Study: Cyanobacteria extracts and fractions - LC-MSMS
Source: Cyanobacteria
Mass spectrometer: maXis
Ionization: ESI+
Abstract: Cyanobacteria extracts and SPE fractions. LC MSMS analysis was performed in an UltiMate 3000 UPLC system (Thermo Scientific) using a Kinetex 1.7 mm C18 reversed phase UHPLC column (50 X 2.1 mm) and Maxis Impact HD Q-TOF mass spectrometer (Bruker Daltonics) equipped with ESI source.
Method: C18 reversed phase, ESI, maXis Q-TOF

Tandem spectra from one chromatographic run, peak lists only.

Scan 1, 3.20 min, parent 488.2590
150.0683 100
170.0757 42
308.1502 35
142.0625 31
114.0649 29
376.7124 21
295.1517 16
298.1626 15
185.0709 14
326.1570 13
226.1387 13
215.1022 13
377.2122 12
254.1365 12
243.1002 10
328.1915 9
468.2568 9
167.0585 9

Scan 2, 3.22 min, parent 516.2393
516.2399 100
150.0680 60
308.1166 36
494.7324 15
513.2565 15
494.2233 12
378.1612 10
485.2199 9
140.0845 9
387.2129 9
507.2321 9
333.1385 8
514.2556 8
498.2220 8
326.1478 8
426.6726 7
448.6875 7
309.1166 7

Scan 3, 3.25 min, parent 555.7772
150.0686 100
140.0464 65
112.0490 59
223.0910 55
408.2067 52
215.1020 50
140.0842 47
389.1754 44
168.0804 39
243.0959 36
306.1337 27
170.0748 27
407.1855 25
295.1553 21
220.1160 21
186.0949 18
417.2061 18
453.2380 17

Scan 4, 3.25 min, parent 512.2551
512.2548 100
150.0681 40
274.1301 27
503.2473 12
490.2376 11
431.7009 8
503.7497 8
308.1208 8
351.1753 7
490.7430 6
275.1344 6
378.1736 5
329.1574 5
432.2011 5
286.1180 5
198.0479 5
453.7118 5
168.0811 5

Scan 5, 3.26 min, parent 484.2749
140.0830 100
150.0688 91
168.0811 61
136.0885 46
372.7264 43
334.1644 25
170.0761 24
366.2064 22
352.1762 19
295.1537 17
410.2390 16
373.2290 15
181.1118 15
298.1646 14
70.0321 14
226.1445 13
434.2714 13
185.0725 13

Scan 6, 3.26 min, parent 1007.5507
1007.5521 100
420.1859 19
243.0981 11
436.1811 8
435.2188 7
986.5094 6
421.1874 6
215.1011 6
150.0681 5
989.5191 3
437.1777 3
990.5156 2
187.1027 2
140.0823 2
168.0810 2
244.1008 2
503.2324 2
916.4157 2

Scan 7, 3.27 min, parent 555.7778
150.0688 100
140.0833 80
168.0811 76
215.1003 69
170.0752 52
112.0492 50
140.0471 46
389.1731 44
408.2066 43
243.0974 33
417.2054 28
475.2143 28
306.1336 25
223.0916 24
295.1521 21
453.2364 20
195.0949 20
418.2137 18

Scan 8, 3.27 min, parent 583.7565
491.2016 100
505.2176 90
583.7567 62
491.7028 60
505.7196 56
150.0683 32
492.2064 19
506.2201 17
308.1177 15
496.2102 10
432.6617 7
446.6739 6
506.7194 6
492.7059 6
441.6654 5
393.1487 5
447.1776 5
482.1983 4

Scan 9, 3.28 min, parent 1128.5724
420.1856 100
408.2068 89
1110.5597 70
1111.5640 46
243.0973 44
168.0814 34
574.2865 32
503.2251 27
409.2090 27
421.1887 26
150.0685 25
1112.5720 18
215.1013 16
380.2115 15
334.1664 14
195.0938 11
868.4522 11
306.1334 10

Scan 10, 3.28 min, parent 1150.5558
1150.5542 100
965.4442 9
993.4775 9
420.1855 5
994.4764 5
583.7567 4
324.1502 3
966.4575 3
1108.5490 3
596.3311 2
584.2589 2
1132.6051 2
949.4296 2
733.3976 2
483.2453 2
584.7621 1
973.5163 1
1092.5588 1

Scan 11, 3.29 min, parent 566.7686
150.0682 100
140.0822 74
168.0809 73
215.0999 54
140.0472 37
408.2067 35
112.0493 32
389.1776 25
170.0747 23
243.0983 23
453.2390 20
417.2078 20
158.0593 18
120.0550 17
409.2101 17
380.2090 15
251.1233 12
70.0329 12

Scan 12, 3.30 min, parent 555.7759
475.2164 100
150.0680 56
475.7180 55
140.0833 30
168.0807 28
274.1305 20
476.2197 19
215.1003 15
416.6749 14
408.2042 13
140.0466 12
389.1748 11
112.0488 11
466.2107 10
417.2051 9
170.0752 9
243.0974 9
251.1242 7

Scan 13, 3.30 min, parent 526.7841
150.0687 100
142.0628 70
391.1897 66
114.0642 40
136.0880 39
181.1133 32
215.1212 29
197.1101 26
308.1501 25
344.6954 23
384.2056 20
409.2026 20
225.1071 19
250.1026 18
424.2454 17
274.1308 17
295.1532 17
392.1934 14

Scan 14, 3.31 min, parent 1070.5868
386.2002 100
209.1106 39
1052.5747 35
387.2023 22
150.0684 20
1053.5793 20
384.2056 17
181.1133 13
550.2851 12
215.1219 12
391.1904 11
469.2419 11
409.2020 7
1054.5796 7
295.1552 6
844.4543 5
893.4839 5
210.1132 5

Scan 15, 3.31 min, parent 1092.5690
1092.5690 100
933.4764 15
934.4835 7
555.2645 2
554.7701 2
935.4849 1
1074.5535 1
915.4720 1
475.2101 1
816.3970 1
936.4988 1
475.7183 1
1075.5514 1

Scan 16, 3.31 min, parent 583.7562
505.2175 100
505.7191 62
583.7559 29
506.2207 21
150.0682 20
491.2007 12
308.1176 9
491.7039 8
446.6742 8
496.7153 6
506.7197 6
140.0837 5
496.2114 5
507.2138 5
447.1800 4
514.2213 4
455.6841 4
344.1315 4

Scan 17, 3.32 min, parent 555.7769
150.0681 100
475.2162 98
140.0832 93
168.0803 90
215.1006 49
475.7180 40
170.0741 38
389.1761 36
408.2077 27
251.1229 25
112.0490 24
140.0462 24
243.1001 21
417.2091 21
274.1314 19
418.2137 19
169.0844 14
295.1519 14

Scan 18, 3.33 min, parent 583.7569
505.2174 100
505.7190 71
583.7568 33
150.0688 32
506.2214 14
491.2044 13
446.6758 10
308.1151 9
491.7010 8
496.7172 8
367.1387 7
496.2160 6
447.1773 5
284.1030 4
334.1679 4
506.7235 4
473.1732 4
558.0154 4

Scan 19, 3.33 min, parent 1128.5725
408.2064 100
420.1862 97
1110.5638 65
168.0809 58
243.0973 38
1111.5599 37
421.1897 31
574.2854 28
409.2084 22
150.0683 22
334.1675 22
140.0826 21
575.2895 20
1112.5692 18
503.2239 17
380.2093 14
215.1014 14
223.1291 13

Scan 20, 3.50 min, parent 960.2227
644.0101 100
339.1852 46
341.2010 25
645.0162 16
340.1857 8
342.2011 7
80.9150 6
115.0103 5
226.9344 5
357.1901 5

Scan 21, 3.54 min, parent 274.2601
274.2606 100
256.2500 15
99.9582 7
70.0316 6
158.9060 6
88.0465 5
106.0595 4
84.9270 4
250.9252 4
176.9186 3
257.2587 2
174.8813 2

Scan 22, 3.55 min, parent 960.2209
644.0107 100
339.1829 57
341.2002 17
645.0135 16
340.1855 14
357.1906 10
342.1951 9
646.0034 6
337.1722 6
805.5672 5
670.8753 5
616.4304 5

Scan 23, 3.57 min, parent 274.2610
274.2599 100
256.2492 21
88.0461 12
106.0602 8
102.0648 6
230.2278 5
99.9580 4
170.9361 3
140.8909 2
85.0706 2
158.9117 2
257.2472 2
192.0710 2
144.9687 2
210.9290 2

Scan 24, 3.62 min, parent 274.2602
274.2602 100
256.2477 18
106.0586 10
88.0456 9
230.2345 4
84.9293 4
232.9086 4
99.9598 3
206.9618 3
176.9210 2
257.2520 2
188.9498 2
117.9709 2
140.8944 2
229.9753 2
96.9994 2

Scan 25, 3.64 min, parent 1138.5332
454.1469 100
243.0967 56
384.2038 47
215.1220 44
1120.5251 42
456.1490 39
550.2853 26
1121.5135 25
455.1514 23
1122.5286 21
391.1920 20
537.1897 20
409.2043 20
184.0326 16
326.1425 16
1123.5186 13
410.2091 10
186.0269 10

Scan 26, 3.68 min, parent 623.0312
623.0319 100
540.0043 77
477.9857 27
558.0145 25
393.9637 15
455.9831 15
475.9902 14
413.9694 10
415.9654 9
541.0067 8
331.9414 8
351.9507 6
289.9307 5
478.9841 4
457.9780 4

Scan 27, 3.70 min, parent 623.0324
623.0311 100
540.0044 84
477.9857 33
558.0161 27
475.9898 21
393.9631 18
455.9823 16
413.9687 13
415.9652 11
541.0059 9
331.9431 9
351.9500 8
289.9300 6
457.9798 5
353.9457 4
395.9590 4
333.9377 4
329.9474 4

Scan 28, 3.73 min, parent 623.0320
623.0308 100
540.0032 74
477.9847 28
558.0148 27
393.9625 18
475.9884 16
455.9813 15
413.9690 11
415.9655 10
541.0052 8
331.9426 8
351.9512 6
289.9315 5
457.9761 4
395.9586 4

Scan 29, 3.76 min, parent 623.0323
623.0320 100
540.0039 93
477.9843 35
558.0157 32
475.9893 20
393.9623 18
455.9816 17
413.9706 13
415.9651 13
331.9431 12
541.0065 10
351.9503 9
457.9785 6
289.9302 5
478.9814 4
353.9461 4
269.9224 4

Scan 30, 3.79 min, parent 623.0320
623.0320 100
540.0039 93
477.9852 34
558.0150 32
475.9903 22
393.9630 20
455.9809 18
415.9650 12
413.9697 11
331.9439 10
541.0070 10
351.9508 8
289.9302 6
457.9784 5
559.0190 4
291.9254 4
353.9467 4
269.9238 4

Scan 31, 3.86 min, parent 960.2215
644.0112 100
339.1850 50
645.0111 20
341.1948 17
342.2023 15
340.1826 10
626.8785 6
200.9311 6
343.2137 6
357.1923 5

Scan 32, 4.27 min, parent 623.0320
623.0321 100
540.0037 81
477.9851 34
558.0151 29
393.9628 20
455.9826 18
475.9892 16
413.9705 14
331.9431 11
415.9648 11
541.0053 9
351.9499 8
457.9789 6
289.9305 6
287.9345 5
395.9603 5
125.9659 4
478.9837 4

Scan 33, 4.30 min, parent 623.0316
623.0317 100
540.0036 86
477.9847 34
558.0149 30
393.9630 19
475.9901 18
455.9818 17
415.9657 13
541.0067 11
413.9705 11
331.9421 10
289.9308 8
351.9504 7
457.9792 6
333.9388 5
395.9598 4
291.9273 4
478.9846 4

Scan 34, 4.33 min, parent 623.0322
623.0312 100
540.0040 87
477.9849 36
558.0134 30
393.9629 22
475.9892 21
455.9833 19
413.9705 14
331.9434 12
415.9653 11
541.0075 10
351.9502 9
289.9301 7
457.9804 6
353.9475 5
395.9601 5
373.9552 4
125.9654 4

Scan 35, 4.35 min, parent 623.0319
623.0319 100
540.0039 82
477.9861 34
558.0146 27
393.9626 20
475.9893 18
455.9823 17
541.0066 11
415.9660 11
331.9441 10
413.9699 9
351.9513 6
289.9312 5
457.9789 5
329.9478 4
478.9788 4

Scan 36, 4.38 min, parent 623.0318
623.0327 100
540.0040 88
477.9856 38
558.0144 31
393.9637 22
475.9896 21
455.9837 18
415.9661 13
541.0062 12
413.9712 12
331.9428 10
351.9501 9
289.9305 8
457.9803 5
311.9355 4
333.9393 4
373.9573 4
269.9227 4

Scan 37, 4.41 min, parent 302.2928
302.2924 100
284.2820 13
106.0576 6
258.2645 4
285.2859 4
175.0882 3
133.0755 3
102.0649 3
119.0590 2
84.9307 2
107.0574 2
70.0326 2
145.0762 2
187.1253 2
88.0443 2
254.9222 2
165.9648 2

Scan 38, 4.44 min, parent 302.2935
302.2936 100
284.2852 15
106.0583 7
88.0448 4
148.9874 4
84.9285 3
85.0703 3
159.0904 3
157.0830 3
107.0580 3
176.8680 3
282.1801 3
102.0618 3
131.0592 2
70.0312 2
198.9206 2
285.2859 2
150.9851 2

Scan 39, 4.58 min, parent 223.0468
208.9943 100
207.0149 62
190.9809 57
208.0156 12
191.9819 11
132.9891 8
209.9926 7
192.9834 7
210.9874 6
169.0151 5
73.0144 5
196.9588 4
151.0000 4
140.8977 4
152.9316 3
198.9731 3
176.9652 3
149.0163 3

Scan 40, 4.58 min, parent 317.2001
225.0258 100
207.0143 25
227.0234 23
226.0269 21
299.0501 14
223.0474 14
161.0739 9
169.0785 6
105.0414 6
265.0054 6
283.0208 6
208.0160 6
157.0783 6
133.0763 5
281.0382 5
209.0123 5
145.0786 5
228.0269 5

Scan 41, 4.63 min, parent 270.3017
270.3013 100
186.2015 24
187.2063 7
102.1001 4
130.9756 1
173.0663 1
85.0702 1
178.0076 1
226.2368 1
174.8784 1
184.1851 1
254.2295 1
114.9208 1

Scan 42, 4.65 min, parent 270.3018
270.3022 100
186.2024 30
187.2061 4
184.1891 2
102.0990 2
224.9267 1
188.9007 1
130.9758 1

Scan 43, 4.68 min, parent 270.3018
270.3017 100
186.2020 32
187.2063 4
184.1842 4
102.1001 4
132.9004 1
226.2404 1
84.9293 1
199.1267 1
134.8979 1
140.8934 1
188.8976 1
188.2092 1

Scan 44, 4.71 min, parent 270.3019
270.3011 100
186.2022 30
187.2058 4
102.1003 3
184.1860 3
84.9316 3
160.8999 2
140.8940 2
97.9603 2
158.1664 2
136.8977 1
178.9161 1
227.2388 1

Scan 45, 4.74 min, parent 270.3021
270.3023 100
186.2011 31
102.0994 4
114.1014 3
226.2358 3
184.1826 3
135.9863 3
187.2052 3
224.9263 2
130.9730 2
144.9044 2
84.9292 2
176.9879 2
188.9010 2
132.9059 2
186.9047 2
268.2573 2

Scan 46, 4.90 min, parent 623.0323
623.0317 100
540.0031 80
477.9853 29
558.0162 26
455.9822 18
475.9889 15
393.9629 15
541.0081 11
413.9703 11
415.9655 10
351.9519 9
331.9445 8
457.9784 5
289.9312 5
353.9469 4
395.9591 4
290.9161 4

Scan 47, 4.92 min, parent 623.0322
623.0320 100
540.0033 78
477.9856 30
558.0144 24
393.9637 18
475.9898 17
455.9817 16
413.9703 13
541.0062 11
415.9663 10
331.9437 8
351.9511 7
289.9303 6
457.9755 4
353.9467 4

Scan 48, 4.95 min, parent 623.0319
623.0320 100
540.0035 95
477.9853 36
558.0148 30
475.9881 20
393.9627 19
455.9816 17
413.9713 13
415.9651 13
331.9433 12
541.0062 9
289.9296 8
351.9520 7
457.9784 6
373.9552 5
269.9209 5
353.9465 4
287.9367 4

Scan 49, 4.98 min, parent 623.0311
623.0317 100
540.0038 89
477.9855 35
558.0159 29
475.9884 19
393.9630 18
455.9807 18
413.9703 12
415.9656 11
331.9440 10
541.0061 10
289.9302 7
351.9510 7
457.9760 5
353.9442 4
269.9212 4
373.9538 4
478.9863 4

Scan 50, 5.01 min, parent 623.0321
623.0317 100
540.0033 85
477.9856 32
558.0154 29
393.9627 20
455.9820 17
475.9895 17
415.9666 11
413.9700 11
541.0076 11
331.9441 10
351.9513 7
289.9308 6
478.9846 4
287.9346 4
457.9796 4
353.9456 4
395.9590 4

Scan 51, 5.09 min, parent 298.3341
298.3343 100
186.2015 73
187.2059 10
254.2691 9
296.2819 6
230.9660 6
169.0788 6
176.9046 6
212.2205 5
199.1267 5
231.9382 5
97.0380 5
198.8981 5
268.9485 5

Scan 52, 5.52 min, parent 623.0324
623.0315 100
540.0035 82
477.9845 30
558.0156 30
475.9886 19
393.9636 17
455.9821 17
415.9655 12
413.9701 11
331.9439 11
541.0066 10
351.9505 7
289.9307 6
290.9146 5
457.9758 4
329.9500 4
353.9457 3

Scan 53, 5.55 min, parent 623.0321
623.0316 100
540.0037 90
477.9854 31
558.0140 28
475.9893 22
393.9635 22
455.9827 16
413.9712 14
415.9655 11
331.9431 10
541.0084 9
351.9498 8
457.9770 6
289.9305 6
478.9868 4
290.9136 4
311.9370 4
373.9558 4

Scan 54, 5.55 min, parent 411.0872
411.0861 100
193.9794 2
180.9105 2
188.9019 2

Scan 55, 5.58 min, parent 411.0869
411.0856 100
188.8978 5
224.9226 3
81.0395 3
125.9736 2
327.2976 2

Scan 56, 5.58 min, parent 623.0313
623.0317 100
540.0034 90
477.9849 32
558.0151 28
393.9630 20
475.9888 17
455.9809 17
413.9695 13
415.9662 11
541.0067 10
331.9430 9
351.9513 7
457.9774 7
289.9314 7
478.9860 4
353.9461 4
291.9236 4
269.9232 4

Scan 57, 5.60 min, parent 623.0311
623.0311 100
540.0038 81
477.9832 28
558.0152 26
475.9888 21
393.9619 18
455.9828 15
415.9668 11
541.0057 11
413.9690 11
331.9429 9
351.9515 7
289.9306 6
457.9781 5
478.9863 4
125.9660 4
353.9429 4
373.9580 3

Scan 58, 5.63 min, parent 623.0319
623.0317 100
540.0041 88
477.9854 31
558.0151 28
475.9904 19
393.9628 18
455.9824 16
413.9698 12
415.9650 12
331.9423 12
541.0055 11
351.9524 8
289.9303 6
457.9777 4
559.0175 4
269.9230 4
478.9851 4
353.9460 4

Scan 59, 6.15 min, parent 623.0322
623.0311 100
540.0037 97
477.9848 36
558.0157 33
475.9883 22
393.9630 20
455.9816 19
413.9707 14
331.9437 12
415.9667 12
541.0071 10
457.9779 7
351.9517 6
289.9302 6
269.9222 5
329.9478 5
373.9573 5
353.9471 5

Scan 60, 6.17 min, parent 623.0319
623.0314 100
540.0036 84
477.9846 29
558.0148 27
475.9893 20
393.9633 19
455.9822 14
541.0068 11
415.9668 10
413.9702 9
331.9428 8
351.9521 7
457.9778 6
289.9308 5
395.9582 4
287.9346 4
478.9828 4
291.9239 4

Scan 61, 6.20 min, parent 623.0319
623.0324 100
540.0034 89
477.9845 34
558.0145 30
475.9891 21
393.9634 20
455.9821 18
331.9445 13
415.9649 12
413.9701 12
541.0049 11
351.9510 9
457.9784 7
289.9303 7
333.9379 5
395.9594 4
373.9544 4
329.9479 4

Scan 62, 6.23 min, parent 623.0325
623.0317 100
540.0035 83
477.9860 34
558.0156 28
393.9630 18
475.9897 18
455.9815 17
413.9713 13
415.9660 13
331.9441 10
541.0063 8
351.9501 8
289.9295 6
457.9775 5
353.9470 5
478.9810 4
329.9474 4
559.0168 4

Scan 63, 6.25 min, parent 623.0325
623.0314 100
540.0040 82
477.9851 31
558.0157 25
393.9641 17
475.9896 15
455.9828 13
413.9703 11
541.0059 10
331.9433 9
415.9661 9
351.9508 7
457.9799 6
289.9290 5
329.9472 4
353.9444 4

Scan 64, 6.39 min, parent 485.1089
485.1088 100
251.0196 2
318.9048 2

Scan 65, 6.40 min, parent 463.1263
299.0490 100
225.0266 92
223.0464 72
281.0371 36
300.0501 32
207.0145 26
226.0277 17
282.0395 14
284.9980 14
301.0489 13
227.0237 11
224.0465 10
149.0221 10
283.0258 9
355.0630 9
266.9841 9
167.0340 7
73.0145 6

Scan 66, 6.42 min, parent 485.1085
485.1081 100
225.0442 1

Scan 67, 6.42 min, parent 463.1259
299.0495 100
225.0264 86
223.0468 60
281.0371 36
300.0499 28
207.0141 21
226.0266 20
301.0477 16
284.9969 16
224.0479 13
355.0601 12
282.0385 11
227.0219 9
283.0258 8
149.0217 7
266.9835 7
167.0347 6
297.0688 5

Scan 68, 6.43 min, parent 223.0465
208.9944 100
207.0136 94
190.9807 76
209.9914 19
151.0046 13
73.0157 11
189.0005 10
192.9648 10
208.0151 9
210.9919 7
194.9761 7

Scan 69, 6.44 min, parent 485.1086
485.1085 100
301.0468 1
225.0238 1
336.8758 1
302.0525 1
218.8899 1

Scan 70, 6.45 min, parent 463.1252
225.0263 100
299.0495 97
223.0462 68
281.0377 41
300.0513 33
207.0154 27
284.9984 22
301.0486 19
224.0490 12
283.0185 11
149.0207 11
282.0368 10
226.0262 10
227.0247 10
355.0615 9
167.0335 8
297.0708 8
266.9849 7

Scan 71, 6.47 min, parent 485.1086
485.1087 100
107.9390 4
323.1276 3
158.9464 3
301.0605 3

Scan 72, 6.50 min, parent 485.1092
485.1094 100
90.9504 7
232.8981 5
431.1756 5

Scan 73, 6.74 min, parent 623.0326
623.0320 100
540.0039 81
477.9860 32
558.0159 28
393.9630 18
475.9902 18
455.9827 15
413.9692 12
415.9662 10
331.9429 9
351.9504 7
541.0057 7
289.9313 5
457.9807 5
290.9156 4
353.9474 4
395.9581 4
373.9546 4

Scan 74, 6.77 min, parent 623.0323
623.0317 100
540.0035 82
477.9856 32
558.0159 28
393.9629 20
475.9896 20
455.9826 16
413.9698 12
415.9654 11
541.0045 9
331.9448 9
351.9492 6
457.9779 5
289.9312 5
290.9136 4
269.9229 4
291.9259 4
